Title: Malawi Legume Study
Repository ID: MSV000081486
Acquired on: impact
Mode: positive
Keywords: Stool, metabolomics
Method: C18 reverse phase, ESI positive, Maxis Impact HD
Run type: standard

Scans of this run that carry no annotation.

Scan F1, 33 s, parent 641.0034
mz,intensity
602.017,999
245.937,430
637.949,259
449.023,247
337.000,234
620.199,209
461.983,196
301.074,190
581.162,183
370.844,177
289.980,171
331.226,171
377.890,164
581.023,164

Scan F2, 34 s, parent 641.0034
mz,intensity
602.023,999
641.005,515
603.024,180
371.967,167
223.029,158
309.972,158
597.973,158
351.954,145
582.008,136
601.166,136
530.275,132
601.268,132
638.128,123
182.967,114

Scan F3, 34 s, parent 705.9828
mz,intensity
644.012,999
705.985,398
602.025,181
518.006,98
645.007,66
578.103,64
265.937,61
455.994,58
309.949,49
644.966,46
685.946,43
403.003,41
637.978,41
677.999,41

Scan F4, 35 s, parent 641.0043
mz,intensity
641.004,999
602.021,727
603.021,207
518.033,195
264.941,189
328.944,189
332.942,189
517.999,183
353.959,177
319.983,171
209.947,165
313.206,165
254.923,160
327.995,160

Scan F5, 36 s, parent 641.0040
mz,intensity
602.024,999
582.021,294
603.032,284
542.004,260
601.614,201
597.951,191
225.998,162
419.947,157
637.972,137
540.024,132
150.007,127
254.918,127
295.952,127
348.064,127

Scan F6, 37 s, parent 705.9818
mz,intensity
644.016,999
705.985,557
645.019,347
643.955,184
602.022,172
622.036,118
398.885,98
349.114,95
249.041,92
567.208,92
283.970,89
657.976,86
284.947,83
275.910,77

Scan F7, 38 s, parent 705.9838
mz,intensity
644.008,999
602.023,313
645.018,239
705.992,239
622.037,192
604.053,91
83.042,87
478.977,84
595.890,84
606.260,80
595.546,77
289.995,70
319.204,65
468.151,65

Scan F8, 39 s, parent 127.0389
mz,intensity
127.039,999
84.961,470
102.971,147
82.070,52
120.979,50
103.981,44
116.971,33
117.017,27

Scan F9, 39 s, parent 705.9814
mz,intensity
644.010,999
705.981,550
622.031,117
602.020,115
645.003,115
517.891,71
541.058,71
538.011,67
83.020,55
343.924,55
468.927,55
319.189,53
390.895,53
508.840,53

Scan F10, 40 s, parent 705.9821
mz,intensity
644.011,999
705.979,382
645.005,204
602.024,93
80.951,46
645.990,46
623.382,41
661.374,41
543.024,40
594.152,40
471.023,38
384.866,36
423.434,36
649.145,36

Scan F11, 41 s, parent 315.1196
mz,intensity
149.060,999
150.061,166
105.031,131
97.106,71
197.016,71
291.679,64
158.927,56
263.083,54
139.088,52
229.199,52
271.121,52
190.963,51
225.041,51
313.246,49

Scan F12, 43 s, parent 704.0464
mz,intensity
644.011,999
602.031,205
645.012,163
622.020,118
310.904,107
393.969,101
540.008,101
643.901,93
282.949,90
414.966,90
645.051,90
248.970,84
84.078,81
456.808,81

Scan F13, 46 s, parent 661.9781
mz,intensity
622.030,999
659.983,468
641.506,118
171.049,90
337.104,90
505.811,85
243.929,83
311.003,83
406.952,78
160.073,75
475.993,75
499.957,75
506.040,75
595.747,75

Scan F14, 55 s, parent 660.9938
mz,intensity
622.032,999
660.999,425
351.952,366
578.552,316
641.488,316
327.035,277
220.923,267
371.973,267
641.008,257
162.999,247
312.874,247
389.267,237
609.479,237
613.152,237

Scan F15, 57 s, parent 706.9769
mz,intensity
644.014,999
602.029,262
644.998,235
622.055,117
706.976,94
591.970,86
315.077,71
643.901,65
554.815,57
297.005,54
377.194,54
558.833,54
88.110,52
398.011,52

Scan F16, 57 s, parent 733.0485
mz,intensity
622.023,999
644.006,414
113.892,340
377.017,333
131.002,274
599.435,259
278.968,252
113.102,222
560.870,215
623.038,215
656.920,215
423.519,207
500.004,207
712.995,207

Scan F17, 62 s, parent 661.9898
mz,intensity
622.031,999
659.973,390
381.054,215
206.967,150
331.955,147
540.004,137
229.921,133
425.457,120
475.993,113
291.914,110
593.914,110
541.561,106
621.891,106
602.024,103

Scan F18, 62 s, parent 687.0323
mz,intensity
622.031,999
149.014,602
477.990,430
602.021,404
644.014,324
667.503,324
167.024,318
377.029,291
477.958,284
254.933,271
285.949,271
623.075,258
641.017,258
650.010,258

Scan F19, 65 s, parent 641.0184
mz,intensity
602.027,999
518.012,199
603.032,179
309.953,169
397.976,169
453.997,164
471.922,159
539.863,159
614.840,159
307.940,149
212.907,144
288.990,139
513.994,139
582.024,139

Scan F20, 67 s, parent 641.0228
mz,intensity
602.029,999
582.017,295
267.942,278
503.509,261
111.094,204
414.967,193
637.965,176
191.957,165
231.091,165
540.008,165
595.444,165
240.854,159
266.926,159
306.892,159

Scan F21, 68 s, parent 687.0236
mz,intensity
641.010,999
622.035,848
540.011,442
641.479,418
641.511,381
602.009,375
397.033,339
667.003,321
667.995,321
416.897,272
130.999,248
240.944,224
349.999,218
377.018,218

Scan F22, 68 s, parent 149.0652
mz,intensity
105.034,999
134.032,680
106.038,638
131.999,595

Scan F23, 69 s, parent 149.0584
mz,intensity
149.061,999
130.006,80
122.957,70
129.979,67
132.001,67
77.041,59
97.008,56
102.056,56
105.034,54
117.057,46

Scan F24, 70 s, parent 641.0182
mz,intensity
602.020,999
541.999,157
562.008,154
518.015,140
538.016,136
274.929,126
216.979,119
309.016,119
339.223,115
301.865,112
311.945,112
603.019,112
394.947,105
500.007,105

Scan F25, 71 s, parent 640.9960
mz,intensity
602.028,999
518.021,317
597.958,310
541.999,279
601.972,279
352.006,254
602.309,217
414.958,211
429.179,211
538.021,211
562.009,211
507.591,199
331.948,192
385.221,192

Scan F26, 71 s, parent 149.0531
mz,intensity
105.034,999
118.009,311
106.907,237
117.055,200
95.049,185
120.022,185
113.081,141
116.965,141

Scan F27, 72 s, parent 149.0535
mz,intensity
107.084,999
115.891,950
145.007,853
139.018,828
99.004,609
136.877,536
121.030,487
131.990,487
131.090,463

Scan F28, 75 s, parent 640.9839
mz,intensity
602.017,999
603.034,321
373.961,231
475.981,179
243.933,174
435.981,174
591.471,168
324.902,158
464.050,158
408.950,147
165.970,142
622.040,142
147.839,137
161.957,137

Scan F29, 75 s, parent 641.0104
mz,intensity
641.003,999
602.028,548
353.951,96
307.963,89
521.992,86
622.037,86
637.971,82
542.006,79
517.994,77
562.018,77
638.981,77
254.925,75
280.980,70
281.155,70

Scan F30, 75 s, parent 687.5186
mz,intensity
622.029,999
377.015,330
624.032,301
269.938,267
290.922,257
386.022,242
641.496,228
641.003,204
415.970,199
167.021,189
562.996,184
475.993,165
455.983,160
377.821,150

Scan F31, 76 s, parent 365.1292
mz,intensity
339.218,999
363.246,653
329.045,596
177.011,538
217.988,519
229.079,519
337.210,500
223.061,480
280.013,461
312.260,423
354.929,423
247.045,403
297.052,403
299.893,384

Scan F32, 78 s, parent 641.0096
mz,intensity
641.005,999
602.022,393
289.950,93
622.960,80
270.004,76
563.018,70
291.944,68
576.507,68
283.999,66
539.998,66
247.935,62
485.482,62
637.965,62
428.087,60

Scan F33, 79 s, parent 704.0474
mz,intensity
644.011,999
602.025,306
645.003,214
685.970,158
622.035,127
643.930,122
470.228,115
88.117,97
290.922,89
334.020,89
84.962,84
646.007,84
477.015,76
246.000,71

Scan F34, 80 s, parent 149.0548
mz,intensity
105.032,999
130.083,676
105.049,500
128.040,426
104.983,367
116.071,338
131.978,338
132.006,323
106.047,309

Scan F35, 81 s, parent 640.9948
mz,intensity
641.003,999
602.017,356
522.000,93
358.899,59
374.904,59
586.227,59
337.208,57
517.999,57
386.042,56
188.006,54
534.793,54
497.985,50
371.971,48
549.825,48

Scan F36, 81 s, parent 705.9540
mz,intensity
644.007,999
602.027,124
645.009,109
518.007,78
622.047,75
644.091,64
643.951,63
686.968,63
486.084,59
581.790,59
582.022,59
538.012,58
540.001,56
204.975,54

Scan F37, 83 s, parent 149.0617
mz,intensity
149.059,999
105.032,246
130.962,151
120.983,107
102.014,96
126.970,87
116.965,84
111.945,55

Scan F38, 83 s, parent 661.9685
mz,intensity
622.028,999
659.976,223
640.984,147
247.996,138
642.003,128
287.937,115
220.939,108
123.116,105
362.969,105
246.918,102
390.990,98
336.006,92
377.072,92
394.000,85

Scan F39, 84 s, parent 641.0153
mz,intensity
602.033,999
603.026,304
337.108,196
562.009,196
582.038,160
223.895,156
246.920,136
232.917,132
379.117,132
529.402,132
577.950,132
352.739,124
498.007,124
209.977,120

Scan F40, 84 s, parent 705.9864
mz,intensity
644.010,999
705.983,519
602.024,164
337.105,126
644.983,114
662.894,106
645.018,104
498.921,101
540.002,99
582.015,99
344.042,81
677.979,81
344.912,73
328.358,71

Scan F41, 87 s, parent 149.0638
mz,intensity
149.060,999
122.017,157
116.985,78
105.022,67
88.956,59
121.067,59

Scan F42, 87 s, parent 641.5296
mz,intensity
602.025,999
637.992,347
637.964,286
622.028,244
206.973,231
518.001,231
399.007,225
338.998,219
429.991,219
455.986,195
491.178,195
542.020,195
566.028,195
203.960,183

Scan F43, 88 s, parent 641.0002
mz,intensity
641.004,999
602.020,493
582.010,131
622.028,99
473.026,97
601.970,97
638.494,89
533.604,84
639.284,82
508.130,79
498.023,77
521.989,77
432.882,72
477.991,69

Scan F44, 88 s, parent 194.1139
mz,intensity
194.118,999
135.044,413
170.972,171
177.007,118
131.007,115
129.981,102
190.074,78
123.968,74
163.029,74
148.981,68
116.003,65
169.965,65
177.052,62
161.041,56

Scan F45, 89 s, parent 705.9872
mz,intensity
644.009,999
602.024,386
705.988,352
622.023,239
393.941,129
539.008,120
368.913,98
641.496,98
484.835,92
504.942,92
310.936,86
573.489,83
276.918,80
665.968,80

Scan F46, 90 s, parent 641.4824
mz,intensity
602.021,999
582.020,256
393.970,218
467.454,189
290.012,185
308.225,175
566.518,175
602.669,156
603.016,156
476.984,151
259.077,147
212.916,128
246.987,128
582.097,128

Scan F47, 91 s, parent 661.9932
mz,intensity
622.027,999
659.987,388
640.998,181
286.927,97
321.984,84
151.949,81
642.508,81
250.922,79
307.009,76
228.973,73
557.115,73
381.139,68
640.910,68
650.867,68

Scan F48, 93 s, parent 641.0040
mz,intensity
641.006,999
602.030,372
371.971,120
603.031,99
393.970,79
265.076,77
337.111,74
328.804,68
123.995,65
258.970,65
455.996,63
453.926,61
500.013,61
518.018,61

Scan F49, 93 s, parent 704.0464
mz,intensity
644.012,999
602.027,312
645.017,256
622.023,184
643.648,92
103.073,82
552.833,80
625.395,80
368.978,77
362.030,70
641.011,70
455.994,68
584.753,65
644.968,65

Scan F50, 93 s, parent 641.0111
mz,intensity
602.022,999
518.006,191
562.026,157
548.386,153
622.005,146
182.997,125
603.020,125
455.983,122
374.946,111
584.964,108
188.000,101
418.974,101
268.990,97
456.983,97

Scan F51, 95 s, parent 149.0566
mz,intensity
149.058,999
131.998,190
105.035,177
125.028,88
130.005,75
106.037,59
130.063,56
89.079,54
122.108,48

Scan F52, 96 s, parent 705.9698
mz,intensity
644.009,999
645.028,243
602.018,185
309.939,100
599.061,100
563.602,88
582.005,88
622.042,88
603.014,85
131.001,79
307.981,79
522.006,79
665.095,76
539.990,73

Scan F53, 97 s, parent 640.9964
mz,intensity
641.005,999
603.024,217
602.026,160
582.010,119
548.304,96
542.018,91
624.733,78
637.985,75
583.035,73
287.934,71
292.946,68
371.981,68
451.267,66
615.974,66

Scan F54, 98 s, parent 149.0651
mz,intensity
105.034,999
128.020,218
110.009,182
132.096,182
106.032,173

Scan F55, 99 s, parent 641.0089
mz,intensity
641.003,999
602.019,662
521.996,277
582.013,165
562.018,156
517.986,152
538.035,144
556.970,144
297.902,140
370.956,136
471.077,136
371.977,132
353.960,128
582.864,128

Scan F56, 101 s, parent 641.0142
mz,intensity
602.021,999
517.996,289
342.995,237
244.929,208
519.994,204
287.958,185
252.950,161
393.968,161
160.943,156
403.012,152
477.252,152
131.962,147
322.210,147
347.921,147

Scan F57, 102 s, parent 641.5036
mz,intensity
602.029,999
639.964,628
641.506,523
296.937,514
540.011,476
582.050,342
520.002,333
561.999,324
373.957,314
287.687,304
443.097,304
547.584,304
198.028,285
247.940,285

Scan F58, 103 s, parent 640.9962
mz,intensity
641.004,999
602.025,580
501.989,134
538.009,134
583.017,134
603.018,131
518.009,111
582.007,107
376.973,101
255.071,94
454.016,94
248.985,90
426.943,90
637.986,90

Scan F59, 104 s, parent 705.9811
mz,intensity
644.012,999
705.984,652
645.011,280
602.015,157
622.036,109
601.932,106
475.984,90
407.041,84
323.386,81
485.138,81
274.011,78
375.947,76
493.416,73
511.225,70

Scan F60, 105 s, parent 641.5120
mz,intensity
602.021,999
641.518,719
582.017,310
355.965,272
228.915,265
601.975,265
267.940,250
350.947,235
581.950,235
451.942,227
226.970,219
332.935,219
525.191,219
291.942,212
